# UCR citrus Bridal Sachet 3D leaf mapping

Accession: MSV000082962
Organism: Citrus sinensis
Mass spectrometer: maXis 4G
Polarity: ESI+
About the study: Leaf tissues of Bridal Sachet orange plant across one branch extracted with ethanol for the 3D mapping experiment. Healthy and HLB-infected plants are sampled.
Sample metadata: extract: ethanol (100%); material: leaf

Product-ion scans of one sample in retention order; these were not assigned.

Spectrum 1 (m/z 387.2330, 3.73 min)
40-100%: 387.232
10-40%: 151.091,269.136,325.135,368.074
0-10%: 94.042,139.092,167.073,253.080,265.126,276.210,301.038,301.128,305.977,338.327,351.121,367.086,381.104

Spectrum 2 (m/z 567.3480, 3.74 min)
40-100%: 567.348
10-40%: 105.020,135.113,147.068,157.104,171.118,177.127,207.069,224.087,242.109,247.254,250.063,257.063,283.260,327.202,355.200,455.267,469.223

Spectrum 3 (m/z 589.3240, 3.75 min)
40-100%: 589.329
10-40%: 153.135,193.121,311.147,587.275
0-10%: 86.025,177.051,191.107,218.165,232.054,312.158,321.246,369.136,503.182,503.333,556.642,562.331,586.272

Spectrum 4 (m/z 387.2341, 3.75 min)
40-100%: 387.234
10-40%: 269.133
0-10%: 147.089,161.015,177.053,191.021,195.097,206.118,261.055,261.080,270.085,304.105,304.964,305.110,335.091,369.081,385.213,385.285

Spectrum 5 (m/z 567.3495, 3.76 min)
40-100%: 567.353
10-40%: 242.113,318.093,327.200,454.270
0-10%: 87.041,143.120,243.116,284.263,297.114,299.254,321.224,330.087,355.199,539.364,549.301,564.236,565.291

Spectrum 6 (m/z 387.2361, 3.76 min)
40-100%: 387.236
10-40%: 269.133
0-10%: 127.039,135.116,161.028,176.142,189.047,205.042,225.741,231.142,238.102,270.141,288.099,305.123,326.117,353.135,369.113,377.083

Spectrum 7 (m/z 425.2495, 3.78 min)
40-100%: 425.250
10-40%: 127.035,169.064,284.132
0-10%: 83.043,83.085,199.076,211.053,213.080,269.031,279.100,303.088,345.124,354.055,381.132,397.027,409.260,423.249

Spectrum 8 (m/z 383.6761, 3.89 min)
40-100%: 383.674
10-40%: 375.170
0-10%: 193.062,204.103,217.090,254.114,298.132,306.147,313.133,345.667,354.668,354.688,368.661,369.174,369.677,370.173,374.669,377.675

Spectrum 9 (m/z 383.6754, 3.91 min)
40-100%: 383.675
10-40%: 374.670
0-10%: 196.077,212.102,225.077,239.109,306.136,313.141,354.682,360.672,367.128,368.666,369.167,369.679,370.184,375.175,378.696,382.129

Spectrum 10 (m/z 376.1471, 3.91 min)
40-100%: 376.146
10-40%: 130.065
0-10%: 131.072,182.994,185.100,211.023,254.131,259.096,266.072,284.117,298.125,299.102,300.154,314.091,321.108,362.144,367.140,374.161

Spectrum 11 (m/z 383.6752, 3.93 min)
40-100%: 383.674
10-40%: 374.667
0-10%: 113.103,130.063,136.078,137.045,167.116,211.085,274.139,314.143,335.124,341.161,351.671,356.246,361.166,368.667,369.175,375.168

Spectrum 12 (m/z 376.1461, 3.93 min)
40-100%: 376.147
10-40%: 130.063
0-10%: 139.060,158.013,170.058,171.051,178.087,228.059,232.061,255.141,268.100,284.929,304.066,306.120,327.130,331.079,361.679,374.164

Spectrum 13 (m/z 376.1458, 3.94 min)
40-100%: 376.145
10-40%: 130.066
0-10%: 135.052,153.040,188.087,190.120,205.033,205.095,229.052,261.048,267.105,269.109,287.122,305.143,331.088,359.195,362.155,374.147

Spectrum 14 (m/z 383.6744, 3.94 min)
40-100%: 374.667,383.673
10-40%: 130.068,148.051,164.098,199.992,218.096,254.077,259.127,266.946,275.059,298.133,312.802,318.108,353.680,354.692,375.179,376.191

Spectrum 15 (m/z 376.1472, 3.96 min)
40-100%: 376.145
10-40%: 130.064
0-10%: 130.048,131.069,173.043,177.004,205.031,218.080,233.071,283.149,290.045,303.167,306.117,315.042,318.124,331.078,362.123,374.149

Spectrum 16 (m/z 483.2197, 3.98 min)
40-100%: 483.221
10-40%: 109.028
0-10%: 83.081,99.045,145.098,167.103,173.130,197.049,219.172,223.074,285.101,293.117,338.105,349.004,355.172,357.221,480.701,481.278

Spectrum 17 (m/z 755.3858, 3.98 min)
40-100%: 165.090
10-40%: 346.065,444.150,489.326,490.321,507.332
0-10%: 137.093,167.093,189.129,317.053,328.064,337.242,345.062,443.148,443.319,471.308,508.335,752.370

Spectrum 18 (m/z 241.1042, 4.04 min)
40-100%: 241.107
10-40%: 211.020,223.160
0-10%: 119.070,122.102,213.010

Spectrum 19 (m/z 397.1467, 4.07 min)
40-100%: 397.146
10-40%: 231.187,325.122,326.127
0-10%: 85.066,89.056,108.041,123.085,128.041,167.103,237.026,245.146,286.995,302.137,312.090,341.040,395.148

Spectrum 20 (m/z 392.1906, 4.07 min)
40-100%: 99.044
10-40%: 83.087,99.062,135.084,155.073,170.949,174.069,201.010,315.094,323.049,344.156,345.180,346.056,351.100,372.140,379.117,390.111,392.186

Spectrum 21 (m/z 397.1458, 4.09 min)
40-100%: 325.129,397.145
0-10%: 137.064,143.092,144.060,146.914,177.056,178.087,214.059,247.082,276.126,283.123,297.069,316.092,326.152,351.151,353.277,387.310

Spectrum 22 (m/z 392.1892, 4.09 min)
40-100%: 99.045
10-40%: 351.086,375.166
0-10%: 85.030,107.088,122.054,127.040,159.111,171.069,173.077,175.022,202.153,255.111,273.002,280.114,287.116,308.062,381.813

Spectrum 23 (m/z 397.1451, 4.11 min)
40-100%: 397.149
10-40%: 243.153,303.166,322.136,325.112,343.118,348.978,375.143,395.284
0-10%: 177.011,197.133,202.103,241.097,243.082,271.100,311.070,319.176,395.238

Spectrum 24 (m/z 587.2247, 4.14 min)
40-100%: 159.115,177.128,389.162
10-40%: 117.068,127.035,131.082,155.010,160.117,286.137,305.154,371.148,390.157,407.172
0-10%: 153.124,201.129,204.062,340.167,547.292

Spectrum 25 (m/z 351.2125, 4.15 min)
40-100%: 351.216
10-40%: 158.043,213.045
0-10%: 121.015,125.063,219.066,238.991

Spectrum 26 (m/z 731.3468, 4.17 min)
40-100%: 731.346
10-40%: 109.030
0-10%: 85.025,159.085,159.104,171.116,210.108,224.944,227.084,255.156,334.114,371.132,454.189,529.299,569.292,647.279,694.193,729.408

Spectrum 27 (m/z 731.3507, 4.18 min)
40-100%: 569.296,731.351
10-40%: 158.992,169.051,207.060,237.055,262.133,275.194,362.149,369.133,510.211,556.258,567.268,607.880,692.354,727.513,728.419,729.311

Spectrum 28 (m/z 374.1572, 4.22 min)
40-100%: 325.120
10-40%: 131.000,151.037,156.037,177.007,180.069,211.057,237.090,244.097,245.101,264.108,273.100,287.055,293.129,318.113,324.970,333.121,374.158

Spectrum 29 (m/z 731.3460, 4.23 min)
40-100%: 731.346
0-10%: 136.116,207.064,269.190,275.070,349.231,365.107,374.158,403.192,421.125,507.307,569.291,570.295,633.272,727.426,728.274,728.347,728.444

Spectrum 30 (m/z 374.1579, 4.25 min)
40-100%: 211.060,325.120,374.158
10-40%: 105.076,147.116,191.062,197.048,224.075,239.150,252.100,284.130,291.097,293.132,310.122,333.119,354.653,357.138,365.154

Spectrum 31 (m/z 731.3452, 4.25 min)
40-100%: 731.349
10-40%: 207.061
0-10%: 145.045,185.129,221.080,251.125,269.169,276.205,349.240,350.234,421.007,473.205,569.243,569.303,570.288,631.208,631.357,729.323

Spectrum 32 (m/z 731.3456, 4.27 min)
40-100%: 731.350
10-40%: 729.333
0-10%: 81.071,159.120,206.068,221.078,225.077,234.075,258.941,262.186,278.037,297.109,330.048,366.672,383.133,569.296,719.340,729.284

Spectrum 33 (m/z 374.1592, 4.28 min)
40-100%: 325.123
10-40%: 211.060,244.097,293.134,333.128,374.163
0-10%: 118.028,158.998,221.113,235.065,252.096,275.141,284.126,287.115,318.126,324.115,326.102,328.661

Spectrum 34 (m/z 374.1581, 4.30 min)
40-100%: 244.094,325.116,374.158
10-40%: 158.997,163.072,184.109,203.117,224.074,237.095,284.130,293.136,305.103,318.120,333.119
0-10%: 90.015,165.033,169.009,233.163

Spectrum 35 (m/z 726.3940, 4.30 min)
40-100%: 93.067,123.114,195.135,207.069,221.078,227.124,255.158,256.157,269.167,270.175,275.197,347.083,349.237,350.246,381.221,679.397
10-40%: 149.132,341.222

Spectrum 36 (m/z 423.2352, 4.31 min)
40-100%: 423.233
10-40%: 101.097,117.087,123.112,349.182,350.176,366.161,403.088,421.195
0-10%: 177.058,247.089,378.180,398.237,399.126,418.984,421.101,421.226,421.260

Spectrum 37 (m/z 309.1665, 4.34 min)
40-100%: 309.165
0-10%: 109.027,109.101,133.107,149.097,167.115,175.137,179.985,214.067,214.958,265.154,266.999,269.087,269.126,275.208,294.243

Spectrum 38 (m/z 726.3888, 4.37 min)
40-100%: 269.175,349.234,367.247,723.380
10-40%: 121.099,151.074,161.133,163.061,175.080,216.074,270.176,273.174,275.201,347.091,365.234,679.350,679.393,724.377

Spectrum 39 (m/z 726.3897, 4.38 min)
40-100%: 679.387,723.369,724.377
10-40%: 191.145,269.176,275.204,349.232,367.250,389.103,439.173,457.316,475.318,477.311,569.290,619.360,638.382,680.396,681.383

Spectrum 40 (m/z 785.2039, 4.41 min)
40-100%: 411.102,412.107
10-40%: 381.065,382.063,396.079,397.090,398.092
0-10%: 161.052,239.081,293.054,312.079,329.201,339.290,377.173,414.104,423.235,747.304,781.316

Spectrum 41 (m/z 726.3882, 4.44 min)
40-100%: 726.379
10-40%: 255.156,269.172,349.233,351.086,679.376,682.356,683.358,723.381,724.386
0-10%: 132.094,150.109,177.163,273.174,275.201,293.206,391.164,553.322

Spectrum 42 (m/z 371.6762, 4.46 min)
40-100%: 371.675
10-40%: 340.659,343.078,349.662
0-10%: 216.082,271.061,278.085,284.141,285.141,286.083,298.153,315.095,327.657,328.145,344.080,350.157,350.673,363.174

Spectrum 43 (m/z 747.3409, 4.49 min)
40-100%: 373.125,747.346
10-40%: 119.088,257.060,317.092,319.099,331.104,343.079,347.083,363.088,374.126,443.126,493.146,493.185,593.242,619.254,661.278,690.317

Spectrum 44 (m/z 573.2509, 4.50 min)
40-100%: 573.250
0-10%: 85.046,99.042,111.116,212.782,219.012,232.122,233.133,255.048,267.114,278.074,284.052,335.192,343.126,371.056,423.663,425.061,570.304

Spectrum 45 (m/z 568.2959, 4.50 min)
40-100%: 99.044,568.293
10-40%: 100.051,347.169
0-10%: 79.046,199.078,203.106,253.177,273.221,287.216,321.156,348.176,380.133,470.702,501.225,541.237,551.171,551.270

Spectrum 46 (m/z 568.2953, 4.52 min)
40-100%: 99.043,568.298
10-40%: 522.189
0-10%: 134.085,156.038,167.069,169.126,187.097,303.145,331.146,343.133,347.171,369.077,385.112,433.094,492.182,523.273,551.268

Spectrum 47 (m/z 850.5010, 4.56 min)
40-100%: 850.501
10-40%: 85.029,105.020,133.094,177.111,409.132,567.414,570.261,575.041,585.420,586.439,607.413,672.730,751.442,808.001,811.467,812.471,848.272

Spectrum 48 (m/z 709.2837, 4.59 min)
40-100%: 321.166,411.108
10-40%: 273.184,286.177,322.172,349.230,365.230,366.231,381.058,396.083,412.109,429.215
0-10%: 193.131,285.168,287.159,413.128,444.092,665.332

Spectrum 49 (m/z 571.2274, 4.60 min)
40-100%: 571.227
10-40%: 117.069,159.117,323.174,569.293
0-10%: 85.031,115.053,118.071,147.056,160.122,177.125,178.130,211.109,305.161,321.177,324.179,365.173,371.149

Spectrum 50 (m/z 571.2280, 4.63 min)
40-100%: 569.293,571.230
10-40%: 159.116,160.116,323.174
0-10%: 177.127,199.155,287.138,321.170,323.044,329.105,347.069,353.134,443.141,446.783,457.177,466.187,479.265

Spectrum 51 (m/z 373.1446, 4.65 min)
40-100%: 292.127,343.080
10-40%: 81.033,115.034,121.093,159.001,203.952,225.164,249.153,251.086,267.153,299.077,313.149,314.075,342.109,350.069,352.211,360.085

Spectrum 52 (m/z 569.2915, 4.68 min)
40-100%: 569.291
0-10%: 147.052,159.095,178.057,236.025,250.022,272.189,275.160,294.152,305.124,354.685,442.707,457.151,471.224,496.045,566.260,567.216,567.277

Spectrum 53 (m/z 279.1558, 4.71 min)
40-100%: 121.030,142.934,194.990,220.139,227.110,240.069,250.016,255.018

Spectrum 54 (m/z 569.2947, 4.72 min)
40-100%: 569.293
0-10%: 127.038,140.064,147.124,226.986,242.222,279.164,282.188,287.261,293.140,307.150,407.229,457.206,463.087,489.275,524.197,566.279,567.284

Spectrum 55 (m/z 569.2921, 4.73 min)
40-100%: 569.296
0-10%: 177.051,229.177,240.923,266.102,281.079,353.113,362.179,365.208,388.887,416.181,501.765,517.124,526.507,556.646,559.250,567.100,567.254

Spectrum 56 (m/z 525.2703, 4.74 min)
40-100%: 277.216
10-40%: 109.026,135.108,145.049,241.195,259.208,277.178,278.221,318.187,359.108
0-10%: 86.961,91.052,95.082,129.097,139.039,164.914,195.127,370.118

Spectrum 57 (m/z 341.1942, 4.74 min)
40-100%: 285.073,327.089,328.089
10-40%: 159.044,159.114,166.026,167.037,168.052,176.938,177.111,202.104,223.056,254.018,299.092,313.081,329.095,339.247,341.193

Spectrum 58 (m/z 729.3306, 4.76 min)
40-100%: 729.330
10-40%: 567.270
0-10%: 160.072,161.127,177.060,194.094,247.021,249.064,291.195,292.201,301.088,316.285,366.241,546.064,568.282,599.579,642.339,727.340

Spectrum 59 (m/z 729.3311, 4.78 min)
40-100%: 729.335
10-40%: 151.107,179.065,205.115,229.144,252.001,267.154,277.214,320.920,369.137,409.230,427.133,478.217,567.280,685.189,727.400
0-10%: 147.118,245.203

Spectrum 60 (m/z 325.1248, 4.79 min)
40-100%: 325.128
10-40%: 132.971,195.145,297.034
0-10%: 93.070,97.027,177.031,224.987,273.184,278.950,285.289,300.018,301.001,310.136,310.175,323.140

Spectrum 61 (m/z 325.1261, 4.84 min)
40-100%: 325.121
10-40%: 211.074,223.105,251.090,301.012,317.025
0-10%: 198.075,316.039,320.985

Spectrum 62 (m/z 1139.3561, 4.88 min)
40-100%: 395.110
10-40%: 396.114,767.232
0-10%: 365.063,397.117,768.236

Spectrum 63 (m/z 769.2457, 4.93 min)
40-100%: 395.111
10-40%: 396.116,397.122
0-10%: 365.067,380.083,398.130

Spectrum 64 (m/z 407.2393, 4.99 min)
40-100%: 407.238
10-40%: 405.221
0-10%: 122.095,134.070,219.018,221.144,255.082,280.154,285.097,365.095,366.066,366.165,367.068,368.079,373.142,377.139,384.690,394.934

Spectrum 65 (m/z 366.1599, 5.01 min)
40-100%: 357.154
10-40%: 107.087,109.098,137.098,149.137,158.995,164.986,177.007,191.043,193.105,237.013,259.205,261.228,277.217,279.036,293.049,321.052,357.655

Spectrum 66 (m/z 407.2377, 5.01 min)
40-100%: 407.240
10-40%: 161.105,167.016,405.229
0-10%: 101.049,127.038,167.093,174.010,193.107,218.983,275.068,283.135,315.041,330.238,348.919,363.314,372.067,374.106

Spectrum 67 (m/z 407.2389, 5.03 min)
40-100%: 407.237
10-40%: 111.044,165.053
0-10%: 182.929,205.059,212.047,233.115,255.059,286.053,297.301,299.128,329.087,335.133,336.864,369.185,390.100,405.133,405.262

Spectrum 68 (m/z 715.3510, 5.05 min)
40-100%: 299.116,715.357
10-40%: 147.041,169.123,269.108,281.098,344.178,386.083,415.136,487.245,488.234,541.302,574.165
0-10%: 121.094,197.124,515.510,555.334,713.231

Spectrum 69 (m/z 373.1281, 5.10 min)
40-100%: 312.095,343.080
10-40%: 180.069,199.022,212.089,244.073,298.086,312.143,314.083,325.033,328.042,329.117,330.999,335.091,339.086,355.262,357.089,371.247

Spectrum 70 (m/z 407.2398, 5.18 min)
40-100%: 407.238
10-40%: 241.068,405.151
0-10%: 161.102,165.052,211.027,223.098,226.045,241.043,241.170,243.072,244.057,271.113,286.174,293.042,335.097,374.672,405.269

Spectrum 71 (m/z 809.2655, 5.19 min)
40-100%: 373.127
10-40%: 211.060,343.080,374.133
0-10%: 178.996,219.047,261.179,311.092,344.080,349.154,357.089,358.109,362.043,407.227,452.805,465.299,469.195,589.103

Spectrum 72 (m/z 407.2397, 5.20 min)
40-100%: 407.238
10-40%: 405.151
0-10%: 150.053,173.054,183.028,225.140,226.046,235.087,236.912,241.067,244.062,250.991,263.074,326.099,331.074,332.101,388.213,405.231

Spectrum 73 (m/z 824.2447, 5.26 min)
40-100%: 425.120
10-40%: 395.073,426.124
0-10%: 396.075,401.070,410.095,623.177,623.679,624.181

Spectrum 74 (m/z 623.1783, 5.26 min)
40-100%: 401.070,623.179
10-40%: 402.073,416.095
0-10%: 320.029,320.778,329.045,339.067,371.053,392.066,393.065,394.065,400.083,407.085,409.081,410.087,593.134,615.666
